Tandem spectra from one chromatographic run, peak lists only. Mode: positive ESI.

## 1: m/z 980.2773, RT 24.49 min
475.0028 82
429.0887 223
415.0367 448
400.9846 178
359.0285 676
355.0699 845
344.9765 163
341.0175 993
326.9657 127
324.9869 57
299.0616 675
285.0096 300
281.0511 999
266.9990 161
239.0948 257
225.0428 498
221.0843 892
209.0111 51
207.0323 190
167.0554 86
149.0448 690
147.0656 205

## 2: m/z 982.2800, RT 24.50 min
417.0354 208
415.0356 274
361.0252 226
360.0296 240
359.0286 511
357.0669 308
356.0705 311
355.0695 621
343.0152 340
342.0182 324
341.0174 730
299.0612 604
285.0094 272
283.0485 271
282.0511 329
281.0510 999
239.0950 293
225.0429 526
222.0846 220
221.0843 909
149.0447 826
147.0658 229

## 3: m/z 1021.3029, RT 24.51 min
1002.9261 742
993.3924 248
984.8827 319
978.2119 140
975.3400 516
963.7185 287
958.0540 770
936.6180 761
934.2264 160
893.6317 196
891.6885 517
889.7966 248
885.4663 282
845.6384 999
838.0444 170
821.8474 187
689.9630 456
663.4547 669
631.4054 475
511.4435 188
473.5383 128
343.1115 130

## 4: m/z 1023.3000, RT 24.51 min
1006.6447 51
1005.6435 999
994.4705 101
987.9557 320
983.4642 95
965.7615 413
963.8845 309
935.2332 185
932.6460 58
923.6673 69
877.0766 284
815.9034 112
771.1638 248
749.6349 209
704.3578 66
698.7082 334
689.2087 171
497.2585 117

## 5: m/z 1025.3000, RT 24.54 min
1009.1639 590
1008.2880 999
1006.8527 118
994.6180 117
990.8989 43
979.0722 69
965.6710 61
964.0508 290
961.3806 93
937.7518 249
936.9720 508
923.0557 47
894.9490 303
844.6323 58
809.8882 37
806.7102 109
769.5483 257
697.6481 101
663.1591 36
556.5436 57
531.5762 110
429.3900 206

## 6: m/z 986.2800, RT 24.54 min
508.0502 318
507.0172 721
506.0540 690
505.0600 640
504.0377 240
434.0063 235
432.9977 788
432.0205 795
431.0212 999
430.0225 381
429.0282 286
359.0099 308
358.0411 255
357.0201 540
356.0315 237
344.0190 242
342.9432 404
285.0049 292
283.9814 419
282.9825 969
281.9972 419
280.9614 517

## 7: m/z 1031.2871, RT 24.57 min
1014.6118 114
1013.7108 999
1012.8556 703
1011.8972 258
1004.2371 188
1000.2071 121
997.0144 203
988.5379 236
985.9039 123
973.8781 153
971.7938 121
970.7347 268
951.1105 113
948.8698 119
946.5165 197
940.6271 127
840.7422 166
838.7133 134
831.8341 207
798.6269 109
703.4349 109
503.1845 142

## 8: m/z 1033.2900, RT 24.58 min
1015.6845 470
1014.7329 483
1000.8143 441
999.8616 999
997.5726 241
987.2136 177
984.5530 110
983.7403 152
973.8074 125
972.8617 110
959.6972 127
948.1408 134
929.8203 98
914.7226 122
900.7844 188
879.6436 108
864.5020 99
839.7147 241
711.2723 125
685.4904 106
652.6098 97
453.2211 120

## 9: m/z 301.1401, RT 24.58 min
284.2079 431
283.2219 506
269.1203 471
267.2537 126
265.0835 416
259.0762 208
256.9630 221
256.1945 535
255.1278 447
245.1590 483
243.0102 103
240.1684 999
229.1864 168
215.1222 142
213.1984 215
209.0738 240
207.1484 117
196.8797 164
195.0266 242
189.0932 100
174.1361 154
109.0411 288

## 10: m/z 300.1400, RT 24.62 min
283.1604 999
282.1512 576
267.2519 34
265.0451 44
258.2561 119
253.9016 30
248.9630 66
246.9978 31
241.2353 68
240.1825 92
222.0761 79
215.0054 53
212.1599 52
199.2235 61
180.0219 52
167.9845 35
153.0058 67
114.0431 42
106.0398 172

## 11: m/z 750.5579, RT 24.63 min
741.3164 81
733.4934 478
732.4166 999
716.3353 75
715.3882 618
714.1506 207
706.5247 70
701.6486 74
692.3460 228
691.2671 139
690.3093 319
688.9977 166
687.4477 101
686.7827 66
666.1307 89
665.3709 122
664.5308 103
663.3649 213
662.2068 76
637.0696 73
319.2438 85
255.1806 97

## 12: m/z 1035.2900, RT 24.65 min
1025.9269 112
1018.6290 193
1017.7320 999
1016.8942 751
1007.3076 258
1002.6141 276
1001.5874 803
999.7727 269
991.6505 108
988.7574 117
985.7932 231
978.2703 97
977.2817 281
975.9078 284
975.0591 505
974.1125 350
972.9554 267
950.6003 618
947.9242 155
932.6317 104
916.4413 101
701.4536 120

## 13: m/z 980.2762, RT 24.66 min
475.0007 76
429.0878 281
418.9914 51
415.0361 501
400.9856 164
359.0282 664
355.0700 850
344.9764 145
341.0174 942
326.9653 145
299.0612 618
295.1036 68
285.0094 247
281.0510 999
266.9987 165
239.0954 273
225.0428 619
221.0843 890
207.0318 200
167.0557 110
149.0447 665
147.0658 259

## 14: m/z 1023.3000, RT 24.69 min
1006.7092 226
1005.7788 505
1004.8526 999
994.7762 158
987.6755 382
980.1111 167
966.6109 131
963.7089 217
963.0620 229
961.7830 214
935.9423 309
924.9382 199
910.6795 148
909.0555 139
832.4645 126
810.8721 162
803.4091 157
767.7397 316
713.6070 130
669.2659 187
432.3488 239
329.1684 135

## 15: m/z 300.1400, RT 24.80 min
283.8567 44
283.1874 920
282.2348 999
272.3218 120
269.2841 151
258.2756 170
247.2827 61
245.0995 138
241.0360 78
239.9978 116
237.2152 129
236.1110 71
220.2036 83
212.0356 132
210.1761 52
194.1042 152
193.1967 42
168.0421 106
152.0149 105
126.9597 97
123.0343 64
101.0633 98

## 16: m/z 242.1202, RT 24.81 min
225.1544 144
224.1997 832
223.1966 71
214.1103 84
207.1733 58
200.0467 195
198.2003 31
196.1509 89
194.0511 42
186.8765 40
184.0450 91
183.0422 192
181.9709 999
181.0066 106
169.0657 111
168.1114 92
164.0428 63
154.1166 92
123.0729 32
122.1363 48
98.0834 93

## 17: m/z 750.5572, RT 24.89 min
741.5969 272
733.5883 951
732.7513 999
731.9614 416
715.6438 652
714.5634 188
706.6388 182
705.9659 145
692.4843 497
691.3269 188
690.5170 378
689.5945 218
687.4485 294
671.1147 158
666.1472 204
665.3609 527
664.4360 143
663.4680 489
632.5380 280
620.4202 189
607.3738 328
591.6804 168

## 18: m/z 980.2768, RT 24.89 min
475.0026 78
429.0842 172
415.0365 361
400.9841 190
359.0280 574
355.0695 635
344.9740 126
341.0175 884
326.9633 115
299.0617 643
295.0980 54
285.0100 274
281.0511 999
266.9986 146
239.0955 245
225.0427 487
221.0843 717
207.0326 235
167.0553 65
151.0347 55
149.0449 639
147.0652 249

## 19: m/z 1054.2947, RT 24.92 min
416.0374 204
415.0372 320
400.9849 203
360.0289 225
359.0287 462
356.0703 465
355.0701 989
342.0180 294
341.0177 653
300.0622 212
299.0617 617
285.0097 391
282.0516 318
281.0513 999
266.9990 223
239.0952 308
225.0429 584
222.0849 211
221.0844 996
207.0323 202
149.0449 775
147.0656 226

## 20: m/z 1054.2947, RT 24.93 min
475.0013 88
429.0899 102
415.0371 311
400.9839 212
359.0282 449
355.0697 999
344.9774 98
341.0170 604
326.9650 141
324.9846 52
299.0613 530
285.0096 270
281.0510 725
266.9982 195
239.0947 231
225.0426 498
221.0842 769
209.0119 69
207.0320 152
167.0560 55
149.0447 506
147.0656 155

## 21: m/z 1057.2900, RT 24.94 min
416.0370 220
415.0358 216
360.0287 256
359.0283 372
357.0677 462
356.0702 539
355.0697 741
343.0158 283
342.0181 363
341.0174 532
300.0620 298
299.0616 596
285.0096 353
283.0484 324
282.0515 429
281.0512 872
239.0949 330
225.0429 582
222.0849 339
221.0843 999
149.0448 869
147.0656 285

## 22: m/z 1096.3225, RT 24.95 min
1080.1782 999
1079.4655 804
1078.5686 850
1076.9596 464
1075.0291 287
1061.4324 238
1055.1125 414
1051.0387 407
1039.8650 341
1039.0723 295
1038.0173 452
1036.7401 976
1012.9003 510
1011.7347 306
981.8817 539
967.7250 256
950.7626 341
932.9486 271
878.8221 271
837.6002 289
715.6944 350
333.2731 430

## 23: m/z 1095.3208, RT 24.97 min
1077.8735 135
1075.9695 174
1052.9822 168
1051.6552 457
1042.7917 479
1035.9856 764
1011.4792 221
1009.0371 276
926.9178 756
910.9561 999
769.9893 119
726.8914 242
597.6381 178

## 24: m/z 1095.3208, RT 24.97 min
1077.8684 999
1077.1709 510
1075.5836 491
1063.6348 179
1062.1897 477
1053.1868 267
1035.7546 968
1035.1237 887
1033.9546 457
1033.0294 131
980.7063 153
978.0510 172
935.9022 664
892.8494 163
874.9225 123
827.9052 355
795.7597 202
659.4051 236
657.9989 153
619.5834 289
585.3486 307
387.0433 337

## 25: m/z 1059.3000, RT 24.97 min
361.0260 375
358.0680 435
357.0677 763
356.0706 620
355.0700 615
343.0161 482
342.0184 355
341.0175 398
301.0591 447
300.0622 361
299.0620 586
285.0095 308
283.0485 608
282.0517 507
281.0511 754
239.0951 327
225.0432 549
223.0807 456
222.0846 490
221.0845 999
149.0449 986
147.0657 334

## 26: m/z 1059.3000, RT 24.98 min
507.0248 168
506.0515 376
505.0027 357
504.0717 240
503.0306 148
433.0166 173
432.0150 310
431.0244 536
430.0185 296
428.9911 222
359.0019 280
358.0127 556
356.9940 999
356.0066 663
354.9856 737
342.9463 189
284.0007 165
282.9804 402
281.9993 324
280.9774 365
268.9199 188
266.9609 169

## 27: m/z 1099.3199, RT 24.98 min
1082.5406 251
1080.8800 742
1077.9730 297
1069.6349 505
1067.6387 353
1053.0205 660
1051.8561 413
1039.9915 256
1039.3879 820
1025.9673 861
1014.1426 359
1007.0598 316
936.8948 729
926.0085 355
867.3912 304
845.2553 280
815.2537 310
788.7080 549
775.2926 999
742.9755 473
507.3891 561
430.1116 347

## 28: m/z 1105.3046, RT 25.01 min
1087.8363 999
1086.8992 963
1077.6443 215
1076.7037 371
1075.6714 458
1074.8380 536
1074.0784 433
1069.3740 182
1062.9258 199
1059.8961 253
1057.5876 225
1054.3479 180
1047.1049 212
1045.8901 165
1044.7800 208
1043.7305 165
1042.9066 160
1020.0720 306
999.4789 153
947.1108 149
910.9833 156
431.3286 197

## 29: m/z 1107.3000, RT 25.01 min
1098.4086 160
1089.8986 301
1089.0546 646
1080.8934 119
1076.8279 222
1076.0201 656
1074.9172 999
1074.1628 122
1064.1860 139
1063.3735 204
1049.9897 175
1048.9812 266
1047.9030 362
1046.4442 224
1036.8204 155
1022.7982 145
1022.1088 133
1016.9846 123
975.8427 139
853.9175 141
828.0461 126
618.5552 116

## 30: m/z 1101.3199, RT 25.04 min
1083.9542 999
1083.0099 707
1076.9697 197
1075.8538 273
1074.9158 183
1071.6842 435
1066.6814 191
1065.8667 523
1056.0796 441
1041.8865 292
1041.1456 324
1037.9044 217
1017.1296 194
1015.7490 177
998.9615 169
964.7031 182
955.7996 213
899.9872 488
896.6975 292
865.9090 181
856.8553 202
823.3341 348

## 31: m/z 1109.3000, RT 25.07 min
1092.8798 211
1092.0566 686
1091.0839 499
1078.7345 83
1076.8801 278
1075.7416 950
1074.7583 999
1073.2173 99
1065.8097 253
1064.6986 120
1063.5295 132
1052.6752 196
1049.7504 633
1048.6960 378
1047.6746 220
1025.0803 111
1024.3658 342
1021.7968 236
1007.7294 80
995.9783 126
866.6239 142
835.9158 123

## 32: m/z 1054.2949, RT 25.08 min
416.0367 252
415.0363 257
360.0287 196
359.0285 371
356.0708 466
355.0699 882
344.9770 173
342.0181 237
341.0175 546
300.0611 219
299.0616 687
285.0099 445
282.0511 274
281.0508 897
266.9995 231
239.0949 307
225.0425 459
222.0850 195
221.0842 999
207.0326 187
149.0447 753
147.0656 220

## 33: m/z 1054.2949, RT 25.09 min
475.0020 46
429.0877 138
418.9998 56
415.0366 324
400.9851 211
359.0288 472
355.0697 999
344.9771 186
341.0175 635
326.9650 111
299.0616 544
285.0097 342
283.0318 38
281.0511 892
266.9989 190
239.0949 244
225.0427 513
221.0843 843
207.0320 179
167.0555 71
149.0448 624
147.0656 223

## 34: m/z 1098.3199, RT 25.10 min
1080.7731 474
1079.9524 999
1075.7123 512
1068.7874 173
1062.7273 113
1052.9578 143
1038.9832 292
1037.9965 855
1036.0210 208
1009.9779 217
995.7422 160
966.8721 286
965.5886 210
941.9081 210
936.5148 120
913.1978 123
903.0154 121
842.7360 247
801.5811 170
754.9222 115
686.0064 124
596.2659 136

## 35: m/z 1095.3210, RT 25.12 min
1078.8123 999
1077.9744 843
1077.0107 559
1060.8357 174
1059.9348 422
1053.0194 604
1049.1117 160
1037.0834 204
1036.2688 451
1022.9779 271
1009.1744 170
1008.1364 266
1004.0558 258
997.0712 212
965.4681 242
958.9393 275
927.8478 280
923.0307 221
850.1219 170
813.8405 194
748.3618 170
517.7833 161

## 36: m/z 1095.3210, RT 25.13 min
1078.6406 613
1077.7251 999
1076.9180 778
1075.8636 292
1074.9301 215
1053.2131 509
1049.8267 212
1048.9136 382
1035.8646 485
1034.9631 248
1033.2566 153
1031.9148 165
1020.8011 182
993.5256 142
990.2457 211
984.6463 188
966.0116 283
964.6685 311
910.0017 179
894.7390 230
874.2184 187
733.3265 142

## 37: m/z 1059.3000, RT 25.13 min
361.0258 306
359.0359 300
358.0691 388
357.0663 696
356.0710 623
355.0698 658
343.0158 443
342.0178 382
341.0174 459
301.0592 428
300.0632 341
299.0614 504
283.0489 525
282.0510 516
281.0520 791
227.0394 327
225.0430 610
223.0807 457
222.0841 437
221.0844 999
149.0448 951
147.0652 304

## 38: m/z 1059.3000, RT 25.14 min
1041.9181 237
1040.9366 221
507.0445 243
506.0849 346
505.1208 288
504.0678 359
432.0504 387
431.0854 386
430.0255 354
428.9930 239
359.0290 202
357.9929 704
357.0340 962
356.1132 999
355.0049 772
343.0326 247
341.0552 223
284.1251 222
282.9908 464
281.9966 332
281.0330 384
267.0258 186

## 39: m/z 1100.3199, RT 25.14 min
1083.8907 444
1082.9960 898
1082.0446 973
1074.8488 999
1064.1401 392
1042.9388 320
1041.9728 486
1041.0261 340
1040.0338 848
1038.3547 306
1036.8550 281
1033.8385 239
1026.0751 447
1023.9768 353
1021.8867 383
1012.0868 306
984.1573 260
968.0946 628
965.1292 244
890.9604 239
855.8187 438
813.8423 324

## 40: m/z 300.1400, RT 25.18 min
294.2377 269
283.8615 68
283.2353 999
282.3329 697
265.3180 138
258.2889 328
255.9396 85
254.1074 140
245.2729 88
242.0616 65
241.0284 57
240.1924 176
237.2871 40
228.2019 58
223.1297 118
206.0136 70
200.2173 114
165.0653 123
156.1092 139
152.0320 39
106.1034 101

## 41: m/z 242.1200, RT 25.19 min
225.1179 227
224.1335 387
223.1348 200
215.2273 41
206.1240 54
200.2160 110
196.1290 52
183.2376 156
181.9643 999
177.9852 33
169.1443 83
152.8719 37
142.1096 39
119.0792 37
98.1151 140
80.9571 32

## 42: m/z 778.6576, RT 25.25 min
761.5394 174
760.7202 88
743.5517 999
731.5692 63

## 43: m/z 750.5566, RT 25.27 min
741.6116 95
733.5874 574
732.5691 999
731.6140 286
723.7195 135
721.6520 115
719.6626 107
715.6559 548
714.7173 247
704.6277 93
692.4713 359
691.4979 157
690.5493 417
689.1733 110
687.5063 213
665.2880 256
664.4499 99
663.4771 409
662.2695 103
629.4616 154
620.2538 195
547.3950 89

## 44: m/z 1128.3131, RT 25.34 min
429.0888 166
415.0368 223
400.9846 202
360.0297 211
359.0285 533
356.0701 380
355.0700 857
344.9775 155
342.0190 284
341.0177 781
299.0615 552
285.0096 421
282.0513 253
281.0510 835
266.9991 271
239.0947 264
225.0429 619
222.0849 207
221.0843 999
207.0323 266
149.0448 740
147.0656 225

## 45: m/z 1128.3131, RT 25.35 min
475.0040 63
429.0881 182
418.9956 74
415.0367 291
400.9844 252
359.0285 581
355.0697 999
344.9762 167
341.0175 850
326.9658 115
299.0616 579
285.0096 420
281.0510 898
266.9989 284
239.0949 270
225.0428 605
221.0843 982
209.0117 74
207.0322 226
167.0553 82
149.0448 674
147.0655 199

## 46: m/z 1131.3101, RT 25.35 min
360.0287 315
359.0283 459
357.0678 329
356.0705 503
355.0700 663
343.0159 307
342.0178 386
341.0177 621
300.0621 256
299.0616 517
285.0098 342
283.0489 255
282.0515 367
281.0511 707
266.9992 246
239.0951 282
226.0430 230
225.0428 661
222.0849 360
221.0843 999
149.0447 801
147.0656 269

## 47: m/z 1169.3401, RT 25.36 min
1152.8329 541
1152.1749 667
1137.9120 90
1135.1868 360
1133.6094 70
1121.6744 999
1109.8721 156
1095.9308 224
1080.1471 381
1068.0466 949
1065.8486 163
1011.9388 619
971.9368 646
908.0458 138
516.7309 732
515.4615 186

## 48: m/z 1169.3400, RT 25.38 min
1156.0498 167
1152.4541 489
1151.6760 682
1150.9081 899
1126.9767 257
1125.0155 317
1120.9645 122
1111.0286 207
1096.8813 232
1084.8796 999
1081.0518 166
1080.0560 152
1069.3064 159
1067.2191 278
1036.5115 128
995.8734 79
982.8311 629
966.7514 250
957.9884 441
908.8854 713
748.6977 81
605.3043 159

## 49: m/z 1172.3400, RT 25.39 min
1154.9697 762
1153.7034 999
1141.9423 415
1140.5215 251
1136.2588 188
1124.0487 262
1115.0206 327
1111.8577 608
1066.1263 408
1043.3141 399
964.7585 84
938.4227 433
922.0712 384
920.6685 744
919.5260 261
907.1658 148
823.9047 335
297.1828 150

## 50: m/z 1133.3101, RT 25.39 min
361.0254 465
359.0311 375
358.0685 311
357.0674 513
356.0702 443
355.0704 488
343.0153 485
342.0183 368
341.0175 470
301.0596 353
299.0619 490
285.0098 461
283.0480 574
282.0518 408
281.0506 580
239.0950 381
227.0395 315
225.0434 683
223.0807 434
222.0848 334
221.0844 999
149.0448 954

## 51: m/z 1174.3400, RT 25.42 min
1156.7449 78
1156.0320 897
1155.0634 338
1146.1793 208
1138.3588 334
1131.2407 97
1128.0275 683
1114.2457 92
968.7498 340
922.6918 999
921.4343 239
903.7935 354
840.7118 84
776.4334 655
692.3296 366
501.3199 69
417.0519 257

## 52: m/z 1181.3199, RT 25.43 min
1163.6406 999
1162.6768 896
1152.9930 184
1149.2944 540
1146.6752 183
1137.3011 620
1136.6511 214
1133.9174 348
1122.4125 273
1121.0745 769
1119.0385 388
1088.0303 206
1076.9424 165
1051.9221 493
1035.2812 188
1020.0245 213
1011.4390 253
962.8875 190
922.4410 532
896.3752 200
867.9286 164
855.4565 273

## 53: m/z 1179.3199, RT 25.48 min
1162.2478 197
1161.5977 458
1160.9379 999
1148.1813 210
1142.9646 134
1136.0325 166
1133.7648 186
1133.1429 152
1122.0386 261
1121.2202 108
1120.1095 437
1118.9100 720
1117.0277 122
1108.1965 115
1102.3911 105
1091.6418 468
1077.9880 165
1065.0491 133
1046.8693 114
1010.0508 138
780.9275 114
606.2396 130

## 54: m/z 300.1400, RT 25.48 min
283.1870 432
282.3018 999
268.2529 114
259.2821 74
257.9338 41
244.7850 109
236.2643 57
209.2500 71
194.0786 65
177.0612 62
168.1471 150
163.0659 162
112.0841 104
105.9568 170
86.0470 57
84.0337 64

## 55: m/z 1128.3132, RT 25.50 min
415.0365 181
400.9846 197
360.0288 243
359.0286 485
356.0692 337
355.0695 809
344.9763 174
342.0188 258
341.0180 781
300.0607 153
299.0617 476
285.0093 397
282.0516 247
281.0511 716
266.9989 163
239.0950 239
225.0428 582
222.0849 166
221.0842 999
207.0324 217
149.0448 697
147.0655 170

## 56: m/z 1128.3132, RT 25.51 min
475.0020 90
429.0888 198
418.9950 83
415.0367 247
400.9834 258
359.0286 583
355.0698 999
344.9761 127
341.0175 933
326.9661 97
324.9858 59
299.0616 588
285.0100 390
281.0509 844
266.9989 231
239.0947 294
225.0427 529
221.0842 964
207.0323 239
167.0556 80
149.0447 640
147.0656 198

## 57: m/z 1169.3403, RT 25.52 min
1153.9524 999
1152.8456 201
1134.6931 164
1118.6056 180
1113.0035 628
1111.9048 473
1057.9421 190
1047.2999 277
964.0283 392
941.6365 270
919.7493 696
911.0082 102
832.5808 74
704.7239 76
665.4846 192
414.9883 437
355.2354 209

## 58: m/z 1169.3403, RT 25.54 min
1152.6285 617
1151.7321 999
1133.9176 444
1132.8058 270
1110.7682 480
1110.0392 373
1096.1056 222
1085.4330 154
1081.9426 128
1080.7482 144
1067.9298 130
1054.5081 230
1037.6907 240
1022.2047 136
984.3435 120
979.8483 276
888.6006 268
865.8448 219
825.9963 257
803.6670 263
574.6663 199
360.2100 318

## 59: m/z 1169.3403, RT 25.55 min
1152.7953 162
1151.8407 724
1150.8837 999
1133.6910 139
1132.9647 169
1128.0248 127
1124.2540 233
1122.8265 129
1111.8250 258
1109.8322 153
1108.9817 141
1108.1984 222
1106.9038 192
1095.8478 146
1081.0262 113
1070.0405 198
1065.6367 135
1039.0593 283
1024.7640 181
1007.7018 123
983.5598 129
866.8969 132

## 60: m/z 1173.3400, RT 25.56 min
1155.8722 999
1154.8169 652
1147.9574 363
1137.6492 471
1124.1229 188
1121.8994 352
1113.2782 241
1088.4960 293
1086.2997 212
1059.8517 244
1046.8782 228
1035.5984 237
1002.9828 371
920.5472 297
919.5750 450
911.9241 220
888.7046 199
867.4842 324
824.6081 186
806.6641 245
758.5248 414
325.2202 234

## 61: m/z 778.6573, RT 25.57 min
722.4846 71
668.8610 60
491.3453 84
387.8284 60
331.7651 68
271.0488 192
261.0653 66
255.0545 191
253.0376 504
239.0585 610
237.0429 999
225.0064 189
224.1674 62
221.0485 657
219.9258 56
209.0119 253
202.0065 70
196.9709 72
196.8009 65
193.0150 75
115.8601 63
106.0650 75

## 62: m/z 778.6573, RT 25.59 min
761.5739 158
760.7169 107
743.5631 999
731.5319 56

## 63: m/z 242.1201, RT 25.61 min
225.0626 494
224.1135 815
223.1354 87
214.0245 54
207.0515 85
206.0575 74
199.9575 233
199.1740 255
196.2409 157
183.9816 111
182.9817 205
182.0210 999
171.0795 47
169.0753 138
156.0338 64
154.1346 92
150.0752 35
145.1089 42
142.0035 83
128.0588 94
101.0970 74
99.0230 34

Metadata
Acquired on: LTQ Velos ETD
This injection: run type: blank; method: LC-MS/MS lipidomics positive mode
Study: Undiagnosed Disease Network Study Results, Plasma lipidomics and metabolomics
